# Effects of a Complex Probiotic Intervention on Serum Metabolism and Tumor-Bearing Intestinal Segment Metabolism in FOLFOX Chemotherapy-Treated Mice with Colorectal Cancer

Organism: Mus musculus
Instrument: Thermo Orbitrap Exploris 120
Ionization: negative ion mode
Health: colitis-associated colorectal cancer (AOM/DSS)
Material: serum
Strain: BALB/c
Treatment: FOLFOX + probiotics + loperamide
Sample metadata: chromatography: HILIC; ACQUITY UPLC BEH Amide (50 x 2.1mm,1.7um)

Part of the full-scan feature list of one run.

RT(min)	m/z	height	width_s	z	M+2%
0.36	335.078	7.9e6	4	1	-
0.36	581.453	3.4e6	5	1	-
0.36	334.081	2.8e6	5	-	-
0.37	585.485	1.1e7	4	1	-
0.37	583.470	1.1e7	4	1	-
0.37	429.194	7.8e6	3	1	-
0.37	589.518	6.6e6	3	1	-
0.37	591.533	4.8e6	3	-	-
0.37	220.975	2.7e6	3	-	-
0.37	148.972	2.6e6	3	-	-
0.38	327.232	4.6e8	3	1	2
0.38	559.471	6.2e7	3	1	-
0.38	279.248	1.3e7	3	-	-
0.38	566.521	1.0e7	3	-	-
0.38	607.471	1.0e7	3	-	-
0.38	631.470	9.5e6	3	1	-
0.38	281.264	9.2e6	6	-	-
0.38	285.270	9.1e6	7	-	-
0.38	609.486	7.1e6	3	-	-
0.38	611.502	5.8e6	3	-	-
0.38	610.489	5.4e6	3	-	-
0.38	633.485	4.5e6	3	-	-
0.38	588.505	3.8e6	3	-	-
0.38	182.045	3.7e6	7	-	-
0.38	279.263	3.7e6	4	-	-
0.38	465.302	2.6e6	5	-	-
0.38	605.454	2.1e6	6	-	-
0.40	255.232	2.2e9	3	1	2
0.40	253.216	1.9e8	3	1	9
0.40	277.216	1.9e8	3	-	-
0.40	535.471	6.8e7	3	1	-
0.40	511.471	5.2e7	3	1	-
0.40	269.247	3.7e7	7	-	-
0.40	344.152	1.9e7	3	-	-
0.40	539.503	1.7e7	3	1	-
0.40	427.178	1.7e7	3	-	-
0.40	263.022	1.3e7	3	-	-
0.40	557.454	1.2e7	3	1	-
0.40	533.455	1.2e7	3	1	-
0.40	509.455	9.9e6	2	-	-
0.40	275.201	7.0e6	3	-	-
0.40	399.183	6.4e6	3	-	-
0.40	167.061	5.2e6	5	-	-
0.40	148.040	3.3e6	2	-	-
0.40	173.071	2.5e6	3	-	-
0.41	227.201	1.0e8	3	1	-
0.41	347.258	4.1e7	2	-	-
0.41	241.216	2.5e7	3	1	-
0.41	171.056	1.4e7	2	-	-
0.41	351.219	1.0e7	6	-	-
0.41	225.185	7.5e6	4	-	-
0.41	251.201	7.2e6	3	-	-
0.41	127.998	7.0e6	2	-	-
0.41	251.015	5.9e6	3	-	-
0.41	403.268	3.2e6	3	-	-
0.41	762.503	2.7e6	3	-	-
0.42	319.227	2.1e9	2	1	2
0.42	343.226	2.3e8	3	1	-
0.42	317.211	1.6e8	3	1	-
0.42	345.242	7.8e7	3	-	-
0.42	321.242	5.8e7	2	1	-
0.42	301.216	3.4e7	5	1	-
0.42	271.227	2.3e7	3	-	-
0.42	299.258	9.8e6	2	-	-
0.42	655.455	8.8e6	2	-	-
0.42	325.216	4.6e6	3	-	-
0.42	115.039	3.9e6	3	-	-
0.42	722.502	3.5e6	2	-	-
0.42	171.138	3.2e6	2	-	-
0.42	333.206	3.1e6	4	-	-
0.43	295.227	1.0e8	3	1	-
0.43	157.123	6.5e7	2	-	-
0.43	297.242	5.8e7	3	1	-
0.43	293.211	1.3e7	3	1	-
0.43	449.289	4.3e6	2	-	-
0.43	1076.784	2.7e6	3	-	-
0.43	1104.815	2.6e6	3	-	-
0.43	401.229	2.4e6	2	-	-
0.44	129.055	4.4e8	3	-	-
0.44	335.221	4.7e7	3	1	-
0.44	279.195	1.6e7	3	-	-
0.44	221.154	8.0e6	3	-	-
0.44	269.211	6.6e6	4	1	-
0.44	131.059	2.2e6	3	-	-
0.45	185.117	1.2e7	3	1	-
0.45	431.209	9.3e6	3	1	-
0.45	239.164	9.1e6	3	1	-
0.45	158.201	9.1e6	3	-	-
0.45	241.180	7.1e6	3	-	-
0.45	143.107	6.3e6	3	-	-
0.45	187.133	3.8e6	2	-	-
0.45	337.237	3.5e6	7	-	-
0.45	555.439	2.3e6	5	-	-
0.45	279.159	2.1e6	3	-	-
0.46	78.918	3.9e7	2	-	-
0.46	267.195	5.6e6	5	1	-
0.46	183.102	2.6e6	3	-	-
0.47	251.128	5.0e6	3	1	-
0.48	80.916	1.3e8	4	-	-
0.48	78.919	1.1e8	4	-	-
0.48	202.050	3.3e7	3	1	-
0.48	313.237	1.0e7	5	1	-
0.48	866.507	2.5e6	4	1	25
0.48	182.824	2.3e6	3	-	-
0.48	864.508	2.3e6	4	1	-
0.48	838.478	2.2e6	4	1	-
0.48	213.149	2.1e6	4	-	-
0.49	115.040	9.5e7	5	1	1
0.49	455.315	3.1e6	3	1	-
0.49	129.092	2.2e6	3	-	-
0.50	207.102	4.0e6	3	1	-
0.50	311.221	2.3e6	8	-	-
0.52	253.143	5.1e6	5	1	-
0.52	359.185	3.0e6	4	1	-
0.52	212.001	2.0e6	3	-	-
0.53	315.253	5.9e6	3	1	-
0.53	761.579	2.2e6	8	1	14
0.53	189.003	2.0e6	3	-	-
0.54	141.016	3.3e6	10	-	-
0.54	113.024	3.0e6	3	-	-
0.54	904.642	2.6e6	3	-	-
0.55	876.609	4.7e6	3	1	-
0.55	906.658	3.1e6	3	1	-
0.55	187.133	2.9e6	4	-	-
0.55	880.641	2.5e6	3	1	-
0.56	852.609	5.0e6	3	1	-
0.56	115.076	3.9e6	3	-	-
0.56	848.578	3.4e6	5	-	-
0.56	878.628	3.1e6	3	1	-
0.56	888.571	2.7e6	3	1	-
0.56	850.592	2.1e6	3	1	-
0.57	868.603	1.1e8	3	1	22
0.57	892.603	4.1e7	3	1	27
0.57	111.019	3.7e7	3	1	-
0.57	802.571	2.0e7	3	1	-
0.57	890.587	1.1e7	3	1	-
0.57	824.577	6.2e6	3	1	-
0.57	96.512	4.3e6	3	-	-
0.57	882.615	4.1e6	3	1	24
0.57	871.578	3.5e6	3	1	21
0.57	800.554	2.8e6	3	1	-
0.57	878.581	2.4e6	4	1	24
0.57	832.617	2.3e6	3	1	-
0.57	96.623	2.2e6	3	-	-
0.58	774.540	8.3e7	3	1	-
0.58	864.572	6.7e7	3	1	-
0.58	866.586	3.2e7	3	1	-
0.58	778.571	2.8e7	6	1	-
0.58	804.586	2.1e7	4	1	-
0.58	772.525	1.2e7	3	1	-
0.58	854.584	4.5e6	3	1	-
0.58	86.060	3.4e6	3	-	-
0.58	826.594	3.1e6	3	1	99
0.58	96.064	2.7e6	3	-	-
0.58	353.232	2.0e6	5	1	-
0.59	840.572	9.0e7	3	1	-
0.59	746.510	7.4e7	3	1	-
0.59	750.540	6.3e7	4	1	-
0.59	776.555	4.9e7	4	1	-
0.59	858.618	7.2e6	3	1	20
0.59	93.845	5.1e6	2	-	-
0.59	760.525	4.3e6	3	1	-
0.59	93.397	3.8e6	3	-	-
0.59	736.525	3.3e6	5	1	-
0.59	82.946	3.2e6	3	-	-
0.59	83.394	2.6e6	4	-	-
0.59	843.548	2.6e6	3	-	-
0.59	762.540	2.1e6	3	1	-
0.60	844.603	1.5e8	4	1	20
0.60	722.510	5.2e7	5	1	-
0.60	842.586	4.3e7	4	1	-
0.60	748.524	3.9e7	6	1	-
0.60	847.578	3.4e6	5	-	-
0.60	93.957	2.9e6	4	-	-
0.60	241.082	2.4e6	3	-	-
0.60	720.494	2.3e6	5	1	-
0.60	80.279	2.2e6	5	-	-
0.60	732.494	2.1e6	5	1	-
0.62	830.588	9.2e6	5	1	-
0.62	788.517	2.9e6	5	-	-
0.62	821.559	2.8e6	6	1	19
0.63	816.573	2.9e8	5	1	-
0.63	90.731	1.4e7	4	-	-
0.63	90.842	6.2e6	5	-	-
0.63	814.557	2.5e6	5	1	-
0.63	90.954	2.4e6	5	-	-
0.64	819.549	7.3e6	6	1	-
0.65	728.556	7.0e7	3	1	28
0.65	726.541	4.4e7	3	1	-
0.65	752.555	3.8e7	5	1	-
0.65	698.510	3.7e7	3	1	-
0.65	700.525	3.6e7	3	1	-
0.65	742.536	3.4e7	3	1	-
0.65	780.587	2.9e7	7	1	28
0.65	756.588	2.7e7	3	1	25
0.65	724.524	2.4e7	5	1	-
0.65	766.535	2.0e7	4	1	20
0.65	738.504	1.9e7	3	1	-
0.65	762.504	1.4e7	3	1	-
0.65	754.570	1.4e7	5	1	-
